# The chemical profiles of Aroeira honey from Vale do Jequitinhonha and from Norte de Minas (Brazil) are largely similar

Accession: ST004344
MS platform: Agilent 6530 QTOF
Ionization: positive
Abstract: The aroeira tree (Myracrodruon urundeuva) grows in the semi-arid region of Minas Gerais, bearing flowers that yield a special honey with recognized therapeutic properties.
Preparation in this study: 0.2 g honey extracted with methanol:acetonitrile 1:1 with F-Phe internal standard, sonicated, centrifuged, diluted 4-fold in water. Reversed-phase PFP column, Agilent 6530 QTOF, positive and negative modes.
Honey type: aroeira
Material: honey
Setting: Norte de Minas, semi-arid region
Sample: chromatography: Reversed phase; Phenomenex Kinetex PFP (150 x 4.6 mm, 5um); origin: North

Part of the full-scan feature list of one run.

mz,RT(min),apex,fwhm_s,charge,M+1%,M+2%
109.944,1.45,1.7e3,3,-,-,-
142.906,1.45,1.2e3,9,-,-,-
129.055,1.48,1.2e3,33,-,-,-
329.173,1.48,1.1e3,5,-,-,-
116.930,1.49,1.2e3,15,-,-,-
134.942,1.49,1.1e3,51,-,-,-
138.964,1.50,3.2e3,50,-,-,-
167.034,1.51,2.0e3,26,-,-,-
152.980,1.51,1.7e3,48,-,-,-
122.096,1.52,2.6e3,3,-,-,-
109.944,1.52,1.3e3,3,-,-,-
527.391,1.52,1.1e3,17,-,-,-
149.060,1.53,2.6e3,4,-,-,-
244.941,1.53,1.5e3,30,-,-,-
541.404,1.53,1.1e3,6,-,-,-
393.297,1.54,1.5e3,24,-,-,-
441.799,1.54,1.1e3,9,-,-,-
127.073,1.56,1.4e3,22,-,-,-
232.134,1.57,1.7e3,22,-,-,-
123.117,1.58,1.2e3,6,-,-,-
242.944,1.59,4.5e3,64,-,-,-
179.071,1.60,1.7e3,10,-,-,-
198.932,1.60,1.1e3,6,-,-,-
118.918,1.63,3.1e3,21,-,-,-
140.957,1.64,2.4e3,51,-,-,-
166.959,1.64,2.0e3,37,-,-,-
111.045,1.66,1.4e3,17,-,-,-
149.060,1.67,1.8e3,4,-,-,-
105.034,1.68,1.2e3,14,-,-,-
265.024,1.68,1.1e3,17,-,-,-
241.944,1.70,1.9e3,63,-,-,-
441.804,1.70,1.1e3,16,-,-,-
141.959,1.71,1.3e3,28,-,-,-
118.087,1.74,2.5e3,54,-,-,-
106.971,1.75,1.2e3,7,-,-,-
109.944,1.77,2.5e3,3,-,-,-
122.968,1.77,2.0e3,18,-,-,-
122.096,1.78,3.2e3,4,-,-,-
125.928,1.78,1.4e3,4,-,-,-
121.029,1.79,3.8e3,6,-,-,-
